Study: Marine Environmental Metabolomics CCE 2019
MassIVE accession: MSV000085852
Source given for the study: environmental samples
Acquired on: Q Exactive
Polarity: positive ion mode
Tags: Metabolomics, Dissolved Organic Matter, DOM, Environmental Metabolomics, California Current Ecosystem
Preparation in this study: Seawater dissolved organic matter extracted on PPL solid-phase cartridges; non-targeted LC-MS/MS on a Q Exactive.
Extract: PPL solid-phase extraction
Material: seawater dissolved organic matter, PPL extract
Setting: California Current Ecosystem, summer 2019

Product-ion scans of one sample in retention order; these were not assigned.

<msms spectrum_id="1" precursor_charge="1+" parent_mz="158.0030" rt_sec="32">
<mass_to_charge>125.003 106.992 97.008 78.998 158.003</mass_to_charge>
<y>100.0 93.8 57.4 25.5 3.0</y>
</msms>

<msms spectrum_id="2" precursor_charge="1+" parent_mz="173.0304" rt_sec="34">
<mass_to_charge>150.014 122.020 132.004 99.004 149.941 100.113 131.930 90.904 128.144 97.008 104.009</mass_to_charge>
<y>100.0 79.3 39.3 14.8 10.2 7.9 4.9 3.9 3.6 2.8 2.2</y>
</msms>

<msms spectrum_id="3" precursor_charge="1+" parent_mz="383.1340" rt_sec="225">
<mass_to_charge>319.119 365.129 347.114 301.107 273.112 337.130 383.130 255.102 231.102 259.097 227.107 187.112 301.144 257.117</mass_to_charge>
<y>100.0 98.3 92.7 87.7 62.3 57.4 57.0 53.3 51.7 48.1 46.1 46.1 45.1 44.5</y>
</msms>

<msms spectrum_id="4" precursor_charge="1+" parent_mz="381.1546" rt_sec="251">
<mass_to_charge>317.139 381.160 363.149 299.128 345.135 271.133 257.117 229.122 215.107 317.103 335.152 364.141 363.108 243.102</mass_to_charge>
<y>100.0 94.3 93.8 80.9 71.6 55.4 53.4 50.5 47.8 46.8 43.7 43.6 43.0 41.8</y>
</msms>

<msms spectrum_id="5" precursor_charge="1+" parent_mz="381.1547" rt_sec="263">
<mass_to_charge>363.146 317.139 381.159 299.128 345.134 271.133 257.117 229.122 335.151 215.107 364.141 211.112 317.103 243.138</mass_to_charge>
<y>100.0 93.0 76.9 74.1 68.5 66.5 50.9 50.8 48.6 43.7 41.2 39.5 39.4 39.3</y>
</msms>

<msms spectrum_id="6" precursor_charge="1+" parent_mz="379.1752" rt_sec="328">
<mass_to_charge>315.160 361.167 379.178 343.155 297.149 361.128 315.123 333.133 287.129 269.118 333.171 269.154 241.122 287.164</mass_to_charge>
<y>100.0 88.0 80.2 71.4 66.4 63.6 58.5 54.0 50.6 48.0 46.2 46.0 45.8 45.3</y>
</msms>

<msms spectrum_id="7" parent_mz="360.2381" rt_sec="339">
<mass_to_charge>325.128 76.040 249.185 279.123 297.134 257.231 324.217 284.185 307.118 121.102 147.117 81.071 95.086 133.101</mass_to_charge>
<y>100.0 96.2 85.7 71.6 65.7 61.9 60.8 56.9 52.0 51.3 50.9 50.0 48.8 47.7</y>
</msms>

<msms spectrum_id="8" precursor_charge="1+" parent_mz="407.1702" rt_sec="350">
<mass_to_charge>407.168 343.154 389.157 325.143 297.148 371.147 361.166 315.159 301.144 283.133 173.096 269.153 255.138 371.189</mass_to_charge>
<y>100.0 72.2 63.7 47.7 44.9 43.3 42.0 34.6 33.9 32.9 29.9 29.2 28.5 28.2</y>
</msms>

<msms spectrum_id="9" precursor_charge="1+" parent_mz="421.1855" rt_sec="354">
<mass_to_charge>421.189 403.177 357.170 385.164 339.159 297.149 107.086 89.060 311.165 283.134 255.138 183.117 93.070 159.080</mass_to_charge>
<y>100.0 70.7 65.9 57.6 57.2 42.9 38.6 36.0 34.7 34.7 34.7 33.0 32.9 32.9</y>
</msms>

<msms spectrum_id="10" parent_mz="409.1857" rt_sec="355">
<mass_to_charge>345.170 391.178 327.159 373.165 89.060 392.177 345.133 229.122 215.107 281.154 211.112 239.144 299.165 374.169</mass_to_charge>
<y>100.0 78.9 78.4 68.9 51.4 50.7 49.3 47.4 47.2 44.9 44.8 42.7 41.7 41.6</y>
</msms>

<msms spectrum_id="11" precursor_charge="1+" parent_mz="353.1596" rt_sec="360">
<mass_to_charge>335.148 289.144 317.139 162.128 271.133 243.138 353.157 307.154 229.122 336.151 247.133 173.096 244.159 201.128</mass_to_charge>
<y>100.0 93.1 82.0 74.0 69.7 66.1 59.6 57.1 52.7 51.6 46.1 44.8 40.9 38.8</y>
</msms>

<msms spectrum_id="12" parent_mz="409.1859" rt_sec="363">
<mass_to_charge>345.170 391.180 373.165 327.160 299.164 285.149 374.167 107.086 157.102 363.181 145.101 119.086 243.139 281.154</mass_to_charge>
<y>100.0 88.9 88.6 80.2 62.6 62.0 58.6 52.1 49.9 49.5 45.6 45.6 45.0 45.0</y>
</msms>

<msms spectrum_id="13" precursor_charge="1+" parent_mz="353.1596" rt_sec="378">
<mass_to_charge>289.144 335.149 307.153 336.152 317.138 271.133 243.138 229.123 187.112 159.117 318.142 261.149 247.132 201.127</mass_to_charge>
<y>100.0 94.1 79.4 71.5 68.4 64.6 59.8 57.7 52.1 51.6 51.1 49.5 49.5 47.3</y>
</msms>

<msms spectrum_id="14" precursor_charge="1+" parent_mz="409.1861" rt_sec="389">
<mass_to_charge>345.170 373.163 409.191 327.159 391.174 299.164 392.177 173.096 374.164 285.149 171.116 313.144 157.102 257.154</mass_to_charge>
<y>100.0 91.9 91.1 89.5 79.0 78.1 76.9 68.5 64.7 63.4 61.8 61.2 53.6 53.1</y>
</msms>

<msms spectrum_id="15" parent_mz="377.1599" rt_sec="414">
<mass_to_charge>377.158 359.148 359.186 341.175 313.143 331.154 313.180 285.149 225.128 107.086 271.134 145.101 171.117 267.138</mass_to_charge>
<y>100.0 60.2 54.0 42.5 39.6 37.3 36.3 31.6 28.1 27.9 27.0 26.9 26.2 26.2</y>
</msms>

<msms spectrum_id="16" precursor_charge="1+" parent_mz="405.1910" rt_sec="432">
<mass_to_charge>405.195 387.179 341.175 369.170 359.186 323.165 145.101 327.160 119.086 133.101 107.086 295.170 135.081 95.086</mass_to_charge>
<y>100.0 49.3 46.3 39.4 35.7 30.8 27.0 24.7 24.7 24.0 23.6 23.1 23.0 22.7</y>
</msms>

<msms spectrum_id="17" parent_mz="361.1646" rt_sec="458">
<mass_to_charge>361.163 343.154 315.158 297.149 255.139 343.191 297.185 269.154 325.149 325.181 171.117 135.081 145.101 173.097</mass_to_charge>
<y>100.0 40.0 32.9 30.6 26.0 25.9 23.4 23.0 19.9 18.8 18.3 18.3 18.1 16.7</y>
</msms>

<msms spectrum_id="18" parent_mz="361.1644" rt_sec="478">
<mass_to_charge>361.163 343.153 343.191 111.044 315.159 297.185 297.149 119.086 157.101 269.154 161.081 315.196 171.117 255.139</mass_to_charge>
<y>100.0 34.7 32.4 25.6 25.1 20.3 20.2 19.3 19.1 18.7 17.9 17.7 17.4 17.2</y>
</msms>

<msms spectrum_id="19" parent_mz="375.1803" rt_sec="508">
<mass_to_charge>375.178 357.206 357.169 133.101 283.170 95.086 311.201 119.086 329.175 297.149 311.164 145.102 157.102 171.117</mass_to_charge>
<y>100.0 45.4 36.9 27.9 26.9 26.0 22.8 21.6 20.2 20.1 20.0 19.7 18.7 17.6</y>
</msms>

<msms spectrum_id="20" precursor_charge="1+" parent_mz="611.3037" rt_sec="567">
<mass_to_charge>611.307 230.249 423.197 123.081 109.065 95.086 159.117 451.228 211.094 131.086 173.097 161.096 95.050 119.086</mass_to_charge>
<y>100.0 12.5 12.2 10.5 10.3 8.8 7.9 7.8 7.5 7.3 7.2 6.8 6.7 6.6</y>
</msms>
